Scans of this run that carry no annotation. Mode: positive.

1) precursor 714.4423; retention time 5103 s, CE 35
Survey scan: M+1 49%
335.355 [49], 373.437 [53], 518.236 [74], 573.181 [39], 600.588 [43], 641.230 [41],
655.673 [61], 662.505 [100], 679.579 [58], 697.319 [47]

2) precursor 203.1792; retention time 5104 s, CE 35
94.979 [27], 104.932 [30], 107.023 [13], 109.077 [25], 119.043 [56], 120.958 [14],
133.116 [51], 147.112 [100], 161.030 [34], 175.061 [24]

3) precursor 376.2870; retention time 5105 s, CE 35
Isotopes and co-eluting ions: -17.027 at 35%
158.804 [10], 169.153 [8], 255.136 [8], 264.270 [10], 283.236 [13], 322.280 [8],
327.189 [14], 358.335 [100], 359.169 [15], 367.353 [13]

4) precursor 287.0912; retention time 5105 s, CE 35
201.026 [4], 202.141 [8], 203.038 [100], 215.069 [2], 269.281 [3]

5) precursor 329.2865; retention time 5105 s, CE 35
229.134 [5], 251.002 [12], 252.975 [24], 255.050 [11], 271.127 [4], 283.299 [5],
287.777 [5], 297.128 [7], 311.160 [100], 311.955 [4]

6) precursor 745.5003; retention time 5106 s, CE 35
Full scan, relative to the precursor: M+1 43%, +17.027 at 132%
381.231 [36], 411.222 [34], 460.226 [27], 545.610 [75], 559.356 [37], 573.584 [57],
595.249 [26], 684.850 [46], 686.588 [24], 727.628 [100]

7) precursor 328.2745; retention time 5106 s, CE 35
143.036 [2], 144.066 [2], 228.177 [5], 250.269 [7], 269.137 [10], 282.251 [6],
292.241 [3], 300.277 [3], 310.205 [100], 311.119 [14]

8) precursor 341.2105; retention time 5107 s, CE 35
151.004 [9], 189.097 [6], 191.151 [6], 203.178 [7], 217.135 [10], 231.010 [9],
243.173 [22], 245.137 [7], 285.194 [9], 323.232 [100]

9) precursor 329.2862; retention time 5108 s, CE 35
174.907 [6], 250.880 [16], 252.980 [35], 255.077 [8], 269.044 [6], 283.082 [7],
297.309 [5], 301.265 [7], 305.980 [5], 311.188 [100]

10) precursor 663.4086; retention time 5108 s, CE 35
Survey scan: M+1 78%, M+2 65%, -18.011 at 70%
271.108 [26], 286.101 [24], 385.069 [25], 473.442 [24], 489.292 [33], 501.733 [21],
551.198 [53], 607.246 [63], 609.445 [33], 645.134 [100]

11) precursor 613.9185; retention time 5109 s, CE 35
425.313 [49], 440.952 [75], 445.462 [43], 480.341 [41], 497.417 [46], 511.374 [44],
521.566 [51], 553.550 [83], 595.334 [100], 596.396 [51]

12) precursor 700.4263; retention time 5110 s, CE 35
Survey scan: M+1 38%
307.378 [14], 411.337 [11], 429.327 [16], 485.508 [36], 503.454 [100], 601.213 [13],
629.728 [12], 647.556 [12], 665.030 [18], 681.733 [11]

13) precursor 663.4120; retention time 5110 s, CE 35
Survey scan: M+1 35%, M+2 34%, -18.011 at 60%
349.313 [27], 412.991 [39], 501.322 [89], 519.790 [26], 591.875 [27], 607.134 [35],
617.360 [27], 627.043 [33], 645.236 [100], 646.125 [26]

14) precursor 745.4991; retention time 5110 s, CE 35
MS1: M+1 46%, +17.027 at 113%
253.262 [30], 313.363 [26], 441.444 [85], 471.574 [38], 555.078 [34], 573.554 [57],
612.943 [45], 704.174 [30], 710.804 [28], 727.329 [100]

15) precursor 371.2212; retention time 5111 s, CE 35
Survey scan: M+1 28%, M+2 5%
149.061 [7], 150.829 [8], 165.003 [20], 218.942 [6], 221.234 [14], 283.214 [6],
297.083 [7], 343.161 [11], 353.202 [100], 355.149 [10]

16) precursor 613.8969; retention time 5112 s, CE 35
265.188 [24], 281.264 [31], 350.964 [36], 399.464 [27], 553.485 [25], 567.482 [24],
568.258 [24], 579.362 [26], 595.489 [100], 596.461 [41]

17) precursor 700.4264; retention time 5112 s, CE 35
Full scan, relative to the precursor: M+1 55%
307.334 [19], 485.266 [25], 503.398 [100], 521.454 [10], 559.463 [15], 640.144 [15],
647.558 [29], 665.346 [12], 682.651 [25], 683.553 [13]

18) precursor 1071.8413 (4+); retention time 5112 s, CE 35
573.328 [13], 839.302 [24], 859.120 [15], 891.404 [23], 908.254 [75], 930.553 [16],
974.081 [17], 1035.202 [22], 1139.397 [25], 1234.701 [100]

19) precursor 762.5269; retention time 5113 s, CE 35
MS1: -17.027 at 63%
414.274 [17], 453.294 [67], 454.344 [72], 549.330 [73], 550.379 [100], 551.607 [17],
578.556 [17], 600.004 [34], 704.609 [14], 744.363 [65]

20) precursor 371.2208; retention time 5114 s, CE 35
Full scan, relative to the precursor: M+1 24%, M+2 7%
133.059 [12], 165.071 [24], 177.090 [7], 189.116 [10], 221.087 [9], 283.245 [10],
297.101 [10], 343.245 [8], 353.180 [100], 355.269 [10]

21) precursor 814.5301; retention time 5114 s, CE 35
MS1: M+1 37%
276.996 [31], 299.019 [25], 402.058 [27], 558.847 [66], 565.540 [35], 592.598 [29],
603.214 [27], 652.448 [38], 796.563 [100], 797.300 [55]

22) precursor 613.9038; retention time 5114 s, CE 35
307.372 [26], 383.268 [27], 527.596 [26], 537.721 [25], 541.146 [35], 552.988 [54],
567.156 [30], 577.191 [30], 578.232 [33], 595.287 [100]

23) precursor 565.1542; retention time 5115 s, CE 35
271.034 [100], 369.309 [2], 403.012 [4], 433.086 [51], 505.223 [2], 546.342 [4],
547.295 [6]

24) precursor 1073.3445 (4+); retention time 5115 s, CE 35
409.331 [34], 778.794 [22], 909.700 [100], 910.511 [47], 1026.521 [24], 1235.186 [85],
1235.901 [50], 1237.440 [23], 1293.434 [78], 1294.174 [43]

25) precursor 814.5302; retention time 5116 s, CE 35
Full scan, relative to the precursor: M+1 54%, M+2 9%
347.223 [36], 381.322 [43], 426.979 [34], 540.093 [50], 610.505 [43], 634.572 [50],
673.402 [72], 767.773 [52], 778.468 [75], 796.304 [100]

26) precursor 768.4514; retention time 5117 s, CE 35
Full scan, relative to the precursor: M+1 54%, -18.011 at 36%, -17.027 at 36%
254.116 [27], 267.245 [14], 487.701 [20], 571.186 [25], 606.505 [15], 664.262 [13],
682.268 [15], 721.388 [25], 736.091 [14], 750.233 [100]

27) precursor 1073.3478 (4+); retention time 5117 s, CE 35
409.216 [22], 508.313 [16], 908.632 [20], 909.788 [66], 910.522 [43], 1234.662 [17],
1235.448 [100], 1236.289 [24], 1236.952 [28], 1293.658 [48]

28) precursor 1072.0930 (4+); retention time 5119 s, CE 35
409.259 [15], 894.427 [13], 908.557 [17], 909.268 [15], 1119.526 [8], 1234.657 [100],
1235.493 [23], 1292.305 [39], 1300.448 [10], 1501.413 [8]

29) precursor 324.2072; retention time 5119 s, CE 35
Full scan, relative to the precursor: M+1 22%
212.090 [4], 268.167 [100]

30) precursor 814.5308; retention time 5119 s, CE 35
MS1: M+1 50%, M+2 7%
475.283 [44], 596.989 [34], 633.488 [31], 653.290 [73], 655.863 [50], 681.391 [39],
694.607 [55], 723.219 [33], 779.152 [41], 797.177 [100]

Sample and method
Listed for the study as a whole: Petroselinum crispum, blank sample
MS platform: LTQ-FT (Thermo Fisher Scientific)
This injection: treatment: greenhouse grown, 34S labeled; organism: Petroselinum crispum; cultivar: Paramount
Study: LC-MS analysis of parsley
Repository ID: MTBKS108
